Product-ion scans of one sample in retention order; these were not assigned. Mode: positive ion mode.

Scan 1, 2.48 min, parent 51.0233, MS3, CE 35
50.6999 999

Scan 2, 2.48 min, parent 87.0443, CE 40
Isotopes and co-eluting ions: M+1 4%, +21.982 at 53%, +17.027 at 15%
59.0495 347
87.0446 999

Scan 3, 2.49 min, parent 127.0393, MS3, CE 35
53.0389 113
55.0181 35
83.9556 23
99.4009 23
109.0290 94
127.0390 999

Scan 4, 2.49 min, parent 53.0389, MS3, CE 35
50.4304 332
51.0233 999
53.0386 698

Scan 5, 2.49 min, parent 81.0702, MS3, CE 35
53.0388 999
58.6317 120
79.0543 329
81.0699 409

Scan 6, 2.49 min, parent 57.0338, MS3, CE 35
50.1273 689
50.4744 999
53.5100 742
53.5283 651
53.8184 696
54.9846 736

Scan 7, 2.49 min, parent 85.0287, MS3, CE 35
53.8350 999
58.3039 821
60.5810 814
61.2925 795
62.0772 800
65.9642 930
67.3938 832
68.2706 832
70.8432 865
71.1673 907
74.3327 793
74.4822 808
77.1195 843
79.6384 829
79.6511 883
81.8797 902
81.9809 846
85.0285 999

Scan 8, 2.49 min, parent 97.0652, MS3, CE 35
57.0000 999
59.3488 798
59.3561 769
59.8237 821
59.8300 752
62.9091 746
65.7729 748
65.8037 834
70.3342 785
70.9156 852
79.6565 735
80.5202 732
82.0135 954
83.8780 827
85.0147 842
86.2292 735
86.9219 840
87.1745 929

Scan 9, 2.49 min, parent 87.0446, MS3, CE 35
50.9541 868
56.1385 979
59.3301 954
62.6329 980
65.1789 868
66.4023 868
68.3461 879
71.7745 999
71.9008 894
71.9768 896
73.0982 955
73.2143 872
75.1652 909
77.7506 946
81.1133 910
81.9510 912
84.0926 920
84.3785 866

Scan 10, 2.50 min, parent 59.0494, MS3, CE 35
53.9445 841
54.1306 999

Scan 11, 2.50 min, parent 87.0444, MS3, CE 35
53.8924 800
58.4049 838
60.0079 768
60.1072 999
63.2080 718
67.7973 812
70.7909 847
75.0421 828
76.5931 892
82.6304 719

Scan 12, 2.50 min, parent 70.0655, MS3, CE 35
55.4005 999

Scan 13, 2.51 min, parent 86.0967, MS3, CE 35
57.0577 999

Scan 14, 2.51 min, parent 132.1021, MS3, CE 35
72.6503 999
79.3147 871
82.2436 943

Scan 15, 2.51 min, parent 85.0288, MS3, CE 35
57.4574 998
63.6010 999

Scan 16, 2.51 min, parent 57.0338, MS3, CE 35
52.3269 756
52.7893 615
53.8140 999
54.4345 719
54.9765 666
55.3970 765

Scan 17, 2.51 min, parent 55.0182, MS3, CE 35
50.0707 928
51.3682 917
51.7658 748
52.8929 999

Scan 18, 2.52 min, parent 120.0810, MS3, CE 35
77.0389 125
91.0544 138
93.0699 139
95.0498 44
103.0544 999
120.0809 549

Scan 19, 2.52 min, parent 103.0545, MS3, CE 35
51.0233 46
53.1302 23
71.4830 24
77.0388 999
78.3613 26
95.0493 282
103.0542 657

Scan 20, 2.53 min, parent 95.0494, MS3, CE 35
51.9899 739
56.3308 726
58.0631 838
58.1988 865
59.8911 691
59.9298 773
60.2195 751
66.1734 679
67.4042 742
74.0496 833
76.8147 779
77.0389 999
85.3172 690
85.8833 723
85.9500 688
91.6720 831
92.5330 733
93.4598 952

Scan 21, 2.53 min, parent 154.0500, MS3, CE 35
64.6051 30
94.4408 31
95.0859 87
108.0442 248
110.0611 170
126.0553 123
148.1749 43
154.0499 999

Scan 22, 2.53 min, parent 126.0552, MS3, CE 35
53.0388 46
53.3557 45
55.0542 62
95.4761 44
110.0088 48
111.0322 105
117.3992 40
126.0553 999

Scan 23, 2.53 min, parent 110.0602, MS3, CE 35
78.0344 182
82.0655 50
82.7258 51
92.0489 58
96.0451 56
100.6811 53
110.0604 999

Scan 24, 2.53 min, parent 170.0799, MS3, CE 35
57.6723 89
58.0526 445
71.0492 71
81.6616 70
84.0557 999
85.0633 142
91.0480 87
112.8473 79
124.9108 74
148.1864 100
170.0797 465

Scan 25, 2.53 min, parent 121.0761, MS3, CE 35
54.0341 409
68.0494 385
94.0659 340
121.0768 999

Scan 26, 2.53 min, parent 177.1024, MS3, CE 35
109.0118 748
148.1858 999
177.1008 756

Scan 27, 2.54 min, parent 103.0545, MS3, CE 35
51.0235 69
77.0388 999
80.1845 40
95.0491 336
103.0543 780

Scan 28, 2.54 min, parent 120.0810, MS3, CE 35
51.3469 380
81.1603 333
103.0543 999
120.0815 759

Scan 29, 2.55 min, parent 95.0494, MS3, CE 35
52.4864 173
64.5480 151
67.1108 157
74.8186 192
77.0391 999
95.0491 465

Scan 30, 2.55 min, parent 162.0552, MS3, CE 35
89.0385 24
106.0656 21
116.0497 156
134.0602 30
144.0446 609
162.0551 999

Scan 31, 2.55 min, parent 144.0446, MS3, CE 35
63.0233 34
65.0388 22
89.0388 999
116.0496 534
144.0444 324

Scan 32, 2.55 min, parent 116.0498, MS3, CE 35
63.0234 71
81.5316 21
89.0388 999
90.0345 50
116.0495 459

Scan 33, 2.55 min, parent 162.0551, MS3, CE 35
51.2376 44
57.5988 40
63.9656 38
108.7036 38
116.0490 51
144.0448 573
148.1644 47
151.2371 37
162.0547 999

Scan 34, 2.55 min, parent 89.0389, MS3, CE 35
50.1608 23
57.3976 26
63.0231 753
89.0387 999

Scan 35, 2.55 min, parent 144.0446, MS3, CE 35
63.0234 38
65.0388 22
89.0388 999
90.0344 21
116.0496 434
144.0447 213

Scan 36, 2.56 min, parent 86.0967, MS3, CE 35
50.2663 539
52.4660 558
55.6090 691
55.6367 683
57.1942 566
59.4379 541
60.3526 711
61.4721 616
61.5152 520
61.8838 602
63.5981 536
67.5609 539
72.0250 560
75.5490 548
76.4372 578
78.1510 655
80.9457 578
86.0968 999

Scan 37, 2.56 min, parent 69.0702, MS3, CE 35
50.3197 765
51.8594 787
53.7285 999
54.4846 783
54.7254 898
55.5515 756
56.7423 842
57.3430 947
57.5886 814
62.6303 696
65.4355 842

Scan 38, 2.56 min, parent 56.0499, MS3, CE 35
50.5357 890
50.8668 916
51.9987 902
52.9543 922
53.8379 999

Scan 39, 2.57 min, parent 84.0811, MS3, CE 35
55.0547 51
56.0497 349
67.0545 46
82.0657 80
84.0810 999

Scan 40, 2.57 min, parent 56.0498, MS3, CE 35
50.4532 775
51.0233 999
52.9113 815
53.6114 888

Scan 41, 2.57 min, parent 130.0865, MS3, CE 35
56.0123 747
92.3685 999
118.4802 884

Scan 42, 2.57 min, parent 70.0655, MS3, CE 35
51.5507 38
52.7596 36
56.3660 37
56.6707 34
58.0815 35
60.7849 37
63.0513 44
70.0653 999

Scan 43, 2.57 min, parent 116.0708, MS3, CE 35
52.1064 990
53.1520 915
57.6578 838
58.2442 878
62.5741 834
63.7719 928
64.6798 975
75.1873 924
86.3447 875
91.0194 927
92.7530 890
93.0973 796
99.4382 985
101.2066 868
102.2028 999
103.2327 900
104.7406 902
105.2461 864

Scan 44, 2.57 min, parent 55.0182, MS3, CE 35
50.0382 946
50.6810 839
52.6739 999
53.2383 869

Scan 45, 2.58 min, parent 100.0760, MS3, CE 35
55.0546 64
56.0497 459
82.0655 83
100.0758 999

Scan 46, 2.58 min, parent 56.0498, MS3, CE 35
52.3879 166
56.0498 999

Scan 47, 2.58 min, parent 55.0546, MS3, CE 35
50.5452 856
51.4625 999
51.7650 779
52.9346 888

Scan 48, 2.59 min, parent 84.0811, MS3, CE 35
55.4748 96
56.0498 706
65.3767 98
67.0544 686
68.0498 147
69.0575 539
84.0807 999

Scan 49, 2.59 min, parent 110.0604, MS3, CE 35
65.0390 245
67.4513 47
92.0498 301
110.0603 999

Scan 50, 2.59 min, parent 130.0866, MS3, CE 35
56.0499 125
57.0703 88
67.0544 379
84.0811 999
125.1814 68

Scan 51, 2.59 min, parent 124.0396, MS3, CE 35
78.0340 300
80.0496 467
96.0441 136
97.3376 43
106.2025 42
124.0395 999

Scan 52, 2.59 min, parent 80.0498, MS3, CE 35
51.3356 19
53.0388 169
56.8322 15
80.0497 999

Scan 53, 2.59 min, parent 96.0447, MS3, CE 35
68.0501 121
78.0341 204
96.0446 999

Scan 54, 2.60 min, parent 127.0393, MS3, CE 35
53.0390 115
55.0181 42
63.9271 23
101.2524 25
109.0291 102
127.0390 999

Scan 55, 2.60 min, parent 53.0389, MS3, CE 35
51.0233 999
53.0390 566

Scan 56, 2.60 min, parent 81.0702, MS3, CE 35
53.0388 999
79.0545 462
81.0701 377

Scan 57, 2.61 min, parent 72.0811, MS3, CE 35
55.0547 220
56.0498 95
56.1594 36
57.0574 245
57.2986 38
70.0654 184
72.0809 999

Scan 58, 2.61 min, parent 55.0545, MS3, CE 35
52.5294 999

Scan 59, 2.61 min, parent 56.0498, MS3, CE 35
50.2411 510
51.1148 434
51.9517 422
53.2195 410
54.2219 342
56.0500 999

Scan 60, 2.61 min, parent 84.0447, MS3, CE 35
56.0498 999
58.5640 108
60.7648 111
84.0448 446

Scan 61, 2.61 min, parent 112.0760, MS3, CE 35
50.6686 216
53.8263 214
56.0498 678
84.0447 999
90.7195 220

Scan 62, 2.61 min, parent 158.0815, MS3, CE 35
54.0106 918
58.4003 893
71.5027 854
91.1020 959
125.2504 851
131.5142 913
141.4668 971
148.1564 999

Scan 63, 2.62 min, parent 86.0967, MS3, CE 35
56.0497 651
57.0578 999
69.0707 472
72.6736 361
75.5756 341

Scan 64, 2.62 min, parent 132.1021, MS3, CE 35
52.0847 816
62.8651 865
64.0543 837
65.2171 810
67.0077 787
68.8469 817
77.7386 837
82.6499 810
84.9020 961
88.6171 797
104.7504 897
108.2556 794
112.1693 999
115.9144 830
117.8200 797
118.0346 879
118.9125 791
129.9088 804

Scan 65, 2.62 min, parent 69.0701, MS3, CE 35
60.0350 999

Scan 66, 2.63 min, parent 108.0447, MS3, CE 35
53.0388 999
55.0180 295
61.3518 31
63.0231 41
68.0135 110
80.0500 348
81.0339 78
108.0445 394

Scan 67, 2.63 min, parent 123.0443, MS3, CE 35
51.0234 229
55.0186 45
65.0393 48
67.0547 160
77.0388 797
93.0573 43
94.0652 72
95.0493 470
105.0328 238
112.0402 108
123.0441 999

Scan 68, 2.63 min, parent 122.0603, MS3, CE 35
51.0235 387
56.4544 83
67.0548 250
77.0388 999
94.0650 95
95.0492 522
105.0337 259
112.0400 191
117.6121 87
122.0602 933

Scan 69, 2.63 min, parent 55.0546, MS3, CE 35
51.6590 999

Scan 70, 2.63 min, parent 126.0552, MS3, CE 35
50.8590 114
82.3619 108
82.4698 128
111.4621 126
126.0550 999

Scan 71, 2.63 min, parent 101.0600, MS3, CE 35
55.0545 999
55.2833 671
70.5281 656
86.8424 616

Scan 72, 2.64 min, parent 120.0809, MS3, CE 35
77.0387 129
91.0545 146
93.0699 137
95.0491 42
103.0544 999
118.0657 24
120.0809 539

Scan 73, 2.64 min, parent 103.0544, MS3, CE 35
51.0233 53
77.0388 999
95.0494 330
103.0544 704

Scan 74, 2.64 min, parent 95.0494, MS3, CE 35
54.8785 241
77.0392 999
88.5339 257
95.0496 609

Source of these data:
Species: Homo sapiens
Mass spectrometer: Thermo Fusion Tribrid Orbitrap
Extract: 80% methanol with 0.1% formic acid
Material: feces
Sample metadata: chromatography: Reversed phase; BEH C18 column (2.1 × 100 mm, 1.7 µm particle size; ); treatment: defined diet
Study: Global profiling for human feces
